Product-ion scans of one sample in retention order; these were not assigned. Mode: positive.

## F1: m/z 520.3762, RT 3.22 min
{520.3818, 100}
{100.1127, 16}

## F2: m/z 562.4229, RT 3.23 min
{562.4222, 100}
{562.3757, 52}
{562.2357, 26}
{562.3939, 22}
{562.2156, 16}
{562.1553, 5}

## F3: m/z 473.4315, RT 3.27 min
{473.4261, 100}
{88.1134, 48}
{413.2703, 12}
{88.0797, 5}
{88.0736, 3}

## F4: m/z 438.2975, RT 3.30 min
{421.2711, 100}
{169.0248, 32}
{438.2958, 32}
{112.9996, 16}
{113.0085, 5}

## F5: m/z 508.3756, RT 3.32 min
{508.3773, 100}
{88.1137, 44}
{88.0777, 7}

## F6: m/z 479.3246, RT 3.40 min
{88.1140, 100}
{89.1123, 8}
{89.1210, 5}
{88.0774, 2}

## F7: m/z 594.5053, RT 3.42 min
{577.4839, 100}
{594.5027, 71}
{559.4594, 67}
{559.4916, 33}
{541.4734, 16}
{279.2356, 12}
{487.0654, 10}
{435.3593, 10}
{419.3907, 9}
{343.3047, 4}

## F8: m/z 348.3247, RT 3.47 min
{331.0030, 100}
{98.9885, 29}
{254.9945, 16}
{253.0055, 14}
{176.9846, 12}
{174.9943, 7}
{177.0030, 6}
{113.0577, 5}

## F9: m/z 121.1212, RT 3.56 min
{61.0687, 100}
{59.0543, 6}
{53.0086, 4}

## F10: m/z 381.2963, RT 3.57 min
{381.3015, 100}
{172.9455, 26}
{260.9572, 25}
{216.9345, 14}
{298.9487, 8}
{88.1235, 5}
{154.9376, 3}

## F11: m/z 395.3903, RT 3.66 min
{377.3763, 100}
{150.0320, 52}
{335.0022, 33}
{308.1984, 32}
{152.0302, 15}
{100.1147, 12}
{228.9208, 9}
{151.0303, 7}

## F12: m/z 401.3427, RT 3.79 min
{401.3389, 100}
{341.0984, 45}
{296.9608, 29}
{296.9365, 18}
{280.9334, 18}
{238.9163, 16}
{88.1157, 11}
{149.1001, 10}
{89.1117, 8}
{341.0293, 8}

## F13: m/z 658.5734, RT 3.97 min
{598.4232, 100}
{317.1842, 12}
{88.1179, 4}
{100.1111, 3}

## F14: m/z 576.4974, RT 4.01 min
{576.4938, 100}
{559.4778, 66}
{279.2320, 41}
{541.4674, 8}
{265.2115, 5}
{149.1295, 2}
{137.1314, 2}

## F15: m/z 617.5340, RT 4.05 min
{617.5352, 100}
{88.1128, 8}

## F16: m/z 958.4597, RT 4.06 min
{958.4509, 100}
{885.3763, 73}
{767.3100, 13}
{74.0977, 5}

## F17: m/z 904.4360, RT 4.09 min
{887.3740, 100}
{886.3696, 11}
{769.2947, 6}
{809.3292, 5}
{768.3000, 3}

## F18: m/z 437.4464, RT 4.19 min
{392.2943, 100}
{149.0185, 74}
{437.4484, 63}
{338.3605, 37}
{338.3397, 32}
{100.1084, 15}
{100.1183, 15}
{256.9612, 14}
{150.0245, 6}

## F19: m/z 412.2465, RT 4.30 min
{412.2446, 100}
{100.1111, 58}
{88.1142, 11}
{55.0594, 7}
{395.3935, 4}
{288.0046, 4}

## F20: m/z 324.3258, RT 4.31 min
{324.3267, 100}
{223.1085, 11}

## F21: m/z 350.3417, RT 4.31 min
{350.3441, 100}
{267.1840, 5}
{271.9355, 1}
{196.1430, 1}

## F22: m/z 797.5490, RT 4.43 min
{797.5505, 100}
{738.4562, 11}
{184.0764, 6}
{738.4868, 5}
{779.5317, 3}

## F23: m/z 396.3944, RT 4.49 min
{396.3914, 100}
{59.0635, 68}
{351.3614, 1}

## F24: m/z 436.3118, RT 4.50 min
{436.3127, 100}
{391.2810, 41}
{376.2900, 32}
{149.0255, 10}
{419.3123, 7}
{279.1624, 7}
{271.9771, 6}
{376.0203, 5}
{149.0179, 4}
{293.1943, 3}

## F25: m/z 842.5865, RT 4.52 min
{842.5848, 100}
{184.0734, 14}
{824.5707, 13}
{413.2692, 2}
{824.5938, 1}
{806.5818, 1}
{505.4817, 1}
{783.4614, 1}
{782.4030, 1}
{780.4341, 1}

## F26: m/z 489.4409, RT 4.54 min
{489.4471, 100}
{416.3558, 13}
{317.1108, 11}
{160.9904, 4}

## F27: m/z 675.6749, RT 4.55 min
{184.0754, 100}
{185.0757, 21}
{338.3504, 10}
{338.3353, 7}

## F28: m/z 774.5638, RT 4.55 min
{774.5570, 100}
{756.5487, 46}
{756.5732, 19}
{184.0717, 12}
{633.4956, 5}
{652.4040, 4}
{633.5365, 3}

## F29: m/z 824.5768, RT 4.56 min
{824.5692, 100}
{806.5790, 43}
{806.5536, 20}
{184.0770, 10}
{185.0774, 3}
{184.0670, 3}

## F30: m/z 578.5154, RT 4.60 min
{561.4894, 100}
{578.5136, 60}
{543.4726, 13}
{279.2294, 8}
{511.1955, 7}
{543.4966, 4}
{518.2884, 3}

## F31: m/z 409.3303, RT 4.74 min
{392.2860, 100}
{149.0224, 42}
{150.0282, 4}
{167.0375, 3}

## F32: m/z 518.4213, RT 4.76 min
{100.1118, 100}
{445.3693, 65}

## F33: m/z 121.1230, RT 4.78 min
{61.0685, 100}
{121.1251, 50}
{79.0805, 16}
{103.1259, 9}
{61.0427, 7}
{65.0393, 4}

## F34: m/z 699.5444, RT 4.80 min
{699.5425, 100}
{184.0719, 35}

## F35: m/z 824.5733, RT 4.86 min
{824.5733, 100}
{806.5639, 57}
{184.0729, 13}
{806.5197, 3}
{765.4972, 3}
{806.6204, 2}
{805.5865, 2}
{765.5323, 2}
{185.0807, 1}

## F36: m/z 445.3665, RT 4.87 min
{445.3701, 100}
{417.3725, 26}
{427.3608, 9}

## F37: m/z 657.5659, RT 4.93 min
{657.5645, 100}
{558.4580, 48}
{558.4990, 6}
{100.1120, 3}

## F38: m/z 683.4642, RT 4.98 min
{683.4618, 100}
{623.3129, 10}
{623.2500, 4}
{59.0647, 3}
{413.2698, 3}

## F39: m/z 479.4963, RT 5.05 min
{88.1133, 100}
{479.4925, 48}
{89.1164, 40}
{88.0733, 8}
{88.0804, 2}

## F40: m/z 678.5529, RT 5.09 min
{678.5533, 100}
{184.0736, 21}
{185.0764, 8}
{186.0757, 5}
{660.5328, 3}
{187.0793, 3}
{659.5400, 2}

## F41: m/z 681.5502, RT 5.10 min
{681.5482, 100}
{622.4839, 21}
{468.4763, 12}
{498.4745, 7}
{498.4928, 6}
{474.4668, 4}
{480.4730, 2}
{622.5188, 1}
{474.4883, 1}

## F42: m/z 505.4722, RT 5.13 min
{505.4780, 100}
{432.3702, 12}
{503.8468, 5}

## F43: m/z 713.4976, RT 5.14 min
{713.5016, 100}
{654.4246, 19}
{530.4309, 7}
{184.0762, 4}
{503.2862, 2}
{654.3951, 2}
{162.9559, 2}
{654.4530, 1}
{492.4810, 1}

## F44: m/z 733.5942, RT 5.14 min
{675.5441, 100}
{733.5876, 47}
{184.0717, 22}
{675.5865, 5}

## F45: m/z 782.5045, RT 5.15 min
{782.4982, 100}
{697.5266, 80}
{764.5544, 47}
{638.4362, 21}
{184.0693, 19}
{638.4557, 11}
{514.4615, 8}
{764.5209, 6}
{514.4391, 3}
{780.0571, 2}

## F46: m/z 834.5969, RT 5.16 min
{834.6050, 100}
{816.5698, 32}
{510.4820, 18}
{492.4765, 16}
{474.4786, 10}
{775.4636, 9}
{775.5618, 9}
{184.0712, 5}
{475.2522, 2}

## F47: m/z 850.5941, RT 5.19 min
{850.5934, 100}
{832.5943, 64}
{184.0732, 18}
{667.5319, 8}
{791.5318, 5}
{832.5447, 3}
{832.6348, 3}

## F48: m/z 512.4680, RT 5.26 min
{512.4704, 100}
{327.1984, 12}
{177.1148, 2}

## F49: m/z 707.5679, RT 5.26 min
{707.5680, 100}
{648.4924, 28}
{524.5023, 13}
{494.4903, 7}
{647.2404, 3}
{524.5308, 2}
{184.0764, 1}
{648.4492, 1}
{500.4671, 1}

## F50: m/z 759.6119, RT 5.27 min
{701.5574, 100}
{184.0730, 22}

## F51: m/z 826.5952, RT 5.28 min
{808.5809, 100}
{826.5927, 95}
{184.0730, 22}

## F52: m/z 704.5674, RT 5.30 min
{704.5675, 100}
{184.0736, 24}
{185.0776, 9}
{186.0777, 6}
{124.9996, 3}
{187.0784, 1}

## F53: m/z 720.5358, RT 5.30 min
{720.5312, 100}
{500.4821, 11}
{391.2767, 7}
{518.4760, 5}
{184.0728, 3}
{518.5029, 2}
{690.9966, 1}

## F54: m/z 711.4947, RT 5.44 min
{652.4669, 100}
{528.4774, 72}
{488.4697, 3}
{146.9834, 2}

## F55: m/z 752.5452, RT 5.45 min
{693.4339, 100}
{569.4734, 60}
{184.0748, 43}
{569.5020, 15}
{100.1174, 5}

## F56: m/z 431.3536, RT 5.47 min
{431.3491, 100}
{166.0943, 64}
{165.0922, 64}
{167.0958, 16}

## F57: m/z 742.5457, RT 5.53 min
{742.5453, 100}
{683.4776, 18}
{559.4914, 15}
{184.0760, 9}

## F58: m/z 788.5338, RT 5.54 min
{730.5406, 100}
{788.5419, 45}
{184.0829, 6}
{184.0637, 5}

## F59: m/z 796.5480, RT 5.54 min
{796.5574, 100}
{737.4617, 15}
{184.0692, 6}
{711.5250, 5}

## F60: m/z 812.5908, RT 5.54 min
{754.5385, 100}
{184.0767, 15}
{812.5919, 14}
{794.5808, 7}
{753.4559, 7}
{754.4999, 3}

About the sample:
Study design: Rats selectively bred for low (LCR) or high (HCR) running capacity were sampled at rest or after 10 minutes of exercise. Mitochondria isolated from gastrocnemius muscle were profiled by lipidomics-style LC-MS. The design compares exercise versus rest and the two lines.
Run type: pooled QC
Method: positive mode
Study: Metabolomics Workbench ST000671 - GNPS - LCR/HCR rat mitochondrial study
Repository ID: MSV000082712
